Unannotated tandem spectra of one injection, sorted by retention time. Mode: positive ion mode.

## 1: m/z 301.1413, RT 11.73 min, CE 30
106.065 (2), 301.143 (100)

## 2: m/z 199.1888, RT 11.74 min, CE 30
74.097 (2), 80.948 (2), 82.945 (1), 100.076 (1), 199.189 (100)

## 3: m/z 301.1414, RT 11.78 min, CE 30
106.065 (1), 301.142 (100)

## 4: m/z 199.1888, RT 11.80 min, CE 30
74.097 (1), 80.948 (2), 82.945 (1), 100.076 (1), 199.189 (100)

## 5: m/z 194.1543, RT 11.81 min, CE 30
98.060 (1), 104.071 (2), 129.073 (1), 135.044 (2), 194.154 (100)

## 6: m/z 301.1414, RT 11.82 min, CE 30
106.065 (1), 301.142 (100)

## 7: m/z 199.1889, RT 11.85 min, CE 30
74.097 (2), 80.948 (2), 82.945 (1), 199.189 (100)

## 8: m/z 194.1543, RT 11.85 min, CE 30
98.060 (1), 104.071 (2), 129.073 (1), 135.044 (2), 194.154 (100)

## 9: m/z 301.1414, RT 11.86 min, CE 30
217.752 (1), 301.142 (100)

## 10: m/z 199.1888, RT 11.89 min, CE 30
74.097 (2), 80.948 (2), 82.945 (1), 100.076 (1), 199.189 (100)

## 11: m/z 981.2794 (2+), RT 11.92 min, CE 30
73.047 (30), 91.058 (48), 167.056 (48), 221.085 (18), 223.064 (26), 225.043 (44), 239.095 (79), 285.010 (34), 299.062 (100), 300.063 (25), 355.070 (95), 356.072 (28), 359.028 (48), 429.090 (27)

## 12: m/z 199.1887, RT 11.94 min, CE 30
74.097 (2), 80.948 (2), 82.945 (1), 83.085 (1), 100.076 (1), 199.189 (100)

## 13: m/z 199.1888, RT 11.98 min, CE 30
74.096 (2), 80.948 (2), 82.945 (1), 100.076 (1), 199.189 (100)

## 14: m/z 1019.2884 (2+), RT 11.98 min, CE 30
73.047 (35), 91.058 (54), 167.056 (55), 223.063 (27), 225.043 (59), 239.095 (87), 285.010 (32), 299.062 (100), 300.063 (34), 355.070 (85), 356.071 (35), 357.069 (23), 359.028 (47), 429.089 (33)

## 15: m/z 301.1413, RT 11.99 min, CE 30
300.992 (1), 301.142 (100)

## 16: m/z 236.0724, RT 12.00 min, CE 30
95.049 (3), 104.071 (100), 133.104 (10), 135.084 (8), 141.001 (13), 159.083 (2), 171.121 (14), 217.754 (4), 218.159 (2), 219.048 (45), 236.071 (10)

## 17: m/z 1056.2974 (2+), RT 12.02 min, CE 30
73.047 (32), 91.057 (59), 167.056 (52), 223.063 (23), 225.043 (57), 239.095 (85), 285.010 (33), 299.062 (100), 300.062 (32), 355.070 (85), 356.071 (37), 357.068 (23), 359.028 (50), 429.089 (27)

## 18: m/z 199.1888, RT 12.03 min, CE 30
74.096 (1), 80.948 (1), 100.076 (1), 199.189 (100)

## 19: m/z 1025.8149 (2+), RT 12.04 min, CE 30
73.047 (18), 91.057 (33), 167.056 (50), 221.085 (15), 225.043 (54), 239.095 (100), 240.096 (20), 295.103 (23), 299.062 (52), 300.063 (16), 355.070 (35), 359.029 (19), 369.122 (14), 429.089 (14)

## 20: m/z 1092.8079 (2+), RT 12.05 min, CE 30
73.047 (35), 91.057 (56), 167.056 (52), 223.064 (21), 225.043 (60), 239.095 (86), 240.096 (17), 285.010 (35), 299.062 (100), 300.062 (26), 355.070 (87), 356.071 (29), 359.029 (53), 429.089 (27)

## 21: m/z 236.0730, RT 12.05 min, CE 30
104.071 (100), 107.967 (2), 121.068 (3), 133.104 (11), 135.083 (12), 141.001 (9), 143.088 (3), 171.120 (22), 219.048 (45), 219.219 (3), 219.239 (3), 223.236 (2), 236.072 (11)

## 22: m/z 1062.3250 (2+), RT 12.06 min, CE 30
73.047 (20), 91.058 (35), 167.056 (49), 221.085 (17), 225.043 (57), 239.095 (100), 240.096 (15), 285.010 (14), 295.104 (24), 299.062 (57), 355.070 (39), 359.029 (22), 369.122 (16), 429.089 (16)

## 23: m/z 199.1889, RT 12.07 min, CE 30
74.096 (2), 80.948 (1), 82.945 (1), 83.086 (1), 199.189 (100)

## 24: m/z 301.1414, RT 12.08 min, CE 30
106.065 (1), 301.142 (100)

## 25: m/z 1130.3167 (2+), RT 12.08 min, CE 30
73.047 (47), 91.057 (51), 167.055 (50), 223.063 (22), 225.043 (61), 239.095 (92), 285.010 (35), 299.062 (100), 300.063 (31), 355.070 (92), 356.071 (36), 357.068 (22), 359.029 (49), 429.089 (35)

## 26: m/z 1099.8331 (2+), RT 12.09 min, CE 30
73.047 (18), 91.058 (32), 167.056 (46), 221.085 (18), 225.043 (52), 239.095 (100), 240.096 (20), 295.103 (25), 299.062 (54), 300.062 (14), 355.070 (36), 359.029 (21), 369.122 (16), 429.089 (16)

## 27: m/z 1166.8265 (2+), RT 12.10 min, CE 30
73.047 (37), 91.057 (54), 167.055 (52), 223.063 (20), 225.043 (60), 239.095 (90), 240.096 (17), 285.010 (35), 299.062 (100), 300.062 (23), 355.070 (85), 356.071 (26), 359.028 (52), 429.089 (32)

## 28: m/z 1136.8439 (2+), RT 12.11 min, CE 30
73.047 (25), 91.057 (35), 149.045 (16), 167.056 (52), 221.085 (20), 225.043 (60), 239.095 (100), 240.096 (19), 285.010 (16), 295.103 (21), 299.062 (60), 300.062 (14), 355.070 (34), 359.029 (23)

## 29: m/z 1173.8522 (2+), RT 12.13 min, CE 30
73.047 (20), 91.057 (38), 167.056 (53), 221.085 (16), 225.043 (58), 239.095 (100), 240.096 (20), 285.010 (14), 295.103 (21), 299.062 (59), 355.070 (36), 359.028 (24), 369.122 (13), 429.089 (13)

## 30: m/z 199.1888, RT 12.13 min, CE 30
74.096 (1), 80.948 (1), 82.945 (1), 199.189 (100)

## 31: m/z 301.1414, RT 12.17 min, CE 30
245.079 (1), 301.142 (100)

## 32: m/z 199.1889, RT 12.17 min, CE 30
74.097 (2), 80.948 (1), 83.086 (1), 100.076 (1), 199.189 (100)

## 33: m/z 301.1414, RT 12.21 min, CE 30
106.066 (1), 301.142 (100)

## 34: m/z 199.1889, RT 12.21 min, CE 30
74.096 (2), 80.948 (1), 199.189 (100)

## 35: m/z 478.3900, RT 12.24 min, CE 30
88.112 (100)

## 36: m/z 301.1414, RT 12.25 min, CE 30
217.743 (2), 301.142 (100)

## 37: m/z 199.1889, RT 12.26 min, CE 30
74.096 (2), 80.948 (1), 82.945 (1), 83.086 (1), 199.189 (100)

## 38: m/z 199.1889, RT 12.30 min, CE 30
74.097 (2), 80.948 (1), 82.945 (1), 83.085 (1), 100.076 (1), 199.189 (100)

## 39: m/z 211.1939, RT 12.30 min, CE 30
88.112 (100)

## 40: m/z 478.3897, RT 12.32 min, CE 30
88.112 (100)

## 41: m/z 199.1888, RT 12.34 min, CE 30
74.096 (2), 80.948 (2), 82.945 (1), 199.189 (100)

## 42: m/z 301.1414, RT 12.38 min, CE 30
106.065 (1), 301.142 (100)

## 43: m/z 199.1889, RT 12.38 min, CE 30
74.097 (1), 80.948 (2), 82.945 (1), 199.189 (100)

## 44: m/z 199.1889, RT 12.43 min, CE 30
74.097 (1), 80.948 (3), 82.945 (1), 83.086 (1), 199.189 (100)

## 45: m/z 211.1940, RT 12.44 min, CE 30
88.112 (100)

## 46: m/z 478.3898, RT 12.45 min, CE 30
88.112 (100)

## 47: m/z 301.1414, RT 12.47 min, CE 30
217.748 (1), 301.142 (100)

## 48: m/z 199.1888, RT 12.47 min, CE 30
74.096 (1), 80.948 (4), 82.945 (2), 100.076 (1), 199.189 (100)

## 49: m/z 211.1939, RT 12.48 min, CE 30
88.112 (100)

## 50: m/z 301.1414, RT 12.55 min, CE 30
218.152 (1), 301.142 (100)

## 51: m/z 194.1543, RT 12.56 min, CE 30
98.060 (1), 194.154 (100)

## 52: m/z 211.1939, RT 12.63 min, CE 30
82.945 (2), 88.112 (100)

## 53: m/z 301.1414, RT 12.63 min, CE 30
301.142 (100)

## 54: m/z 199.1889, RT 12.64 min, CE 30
74.097 (2), 80.948 (5), 82.945 (3), 199.189 (100)

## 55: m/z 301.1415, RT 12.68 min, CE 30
219.257 (1), 301.142 (100)

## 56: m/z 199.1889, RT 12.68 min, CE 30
74.096 (2), 80.948 (5), 82.945 (3), 83.085 (1), 199.189 (100)

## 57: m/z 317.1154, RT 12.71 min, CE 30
90.977 (100), 128.953 (78), 196.175 (75), 275.814 (75), 317.120 (69)

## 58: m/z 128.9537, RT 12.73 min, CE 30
111.091 (3), 112.112 (2), 128.954 (100)

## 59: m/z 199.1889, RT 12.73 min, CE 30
74.097 (2), 130.969 (1), 199.189 (100)

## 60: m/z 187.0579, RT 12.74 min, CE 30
88.021 (1), 93.058 (1), 94.061 (1), 106.065 (2), 107.069 (4), 169.049 (2), 187.060 (100)

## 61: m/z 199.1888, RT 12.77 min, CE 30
74.096 (2), 100.076 (1), 199.189 (100)

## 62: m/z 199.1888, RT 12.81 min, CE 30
74.097 (2), 83.086 (1), 100.076 (1), 199.189 (100)

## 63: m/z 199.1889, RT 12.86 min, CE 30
74.097 (1), 100.076 (1), 199.189 (100)

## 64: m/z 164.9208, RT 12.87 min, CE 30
107.060 (9), 124.087 (4), 148.087 (16), 164.919 (100)

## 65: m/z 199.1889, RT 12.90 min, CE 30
74.096 (1), 199.189 (100)

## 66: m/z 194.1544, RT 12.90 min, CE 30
98.060 (1), 104.071 (1), 135.044 (5), 194.154 (100)

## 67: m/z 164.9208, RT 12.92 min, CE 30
83.061 (3), 107.061 (6), 124.087 (4), 148.087 (16), 164.918 (100)

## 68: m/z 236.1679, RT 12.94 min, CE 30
90.977 (4), 104.071 (100), 133.105 (8), 135.083 (6), 141.001 (17), 171.121 (19), 219.048 (73), 236.168 (50)

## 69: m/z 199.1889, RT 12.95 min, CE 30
74.097 (2), 199.189 (100)

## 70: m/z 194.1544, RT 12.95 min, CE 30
98.060 (1), 104.071 (1), 135.044 (5), 194.154 (100)

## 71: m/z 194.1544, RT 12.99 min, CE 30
98.060 (1), 104.071 (1), 135.044 (4), 194.154 (100)

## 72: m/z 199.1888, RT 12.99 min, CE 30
74.096 (2), 199.189 (100)

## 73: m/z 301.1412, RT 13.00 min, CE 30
82.945 (2), 106.065 (1), 127.019 (1), 164.920 (5), 301.144 (100)

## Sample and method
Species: Arabidopsis thaliana
Instrument: Thermo Q Exactive HF hybrid Orbitrap
Sample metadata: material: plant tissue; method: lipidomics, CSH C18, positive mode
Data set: Arabidopsis Nit1 knockout metabolomics
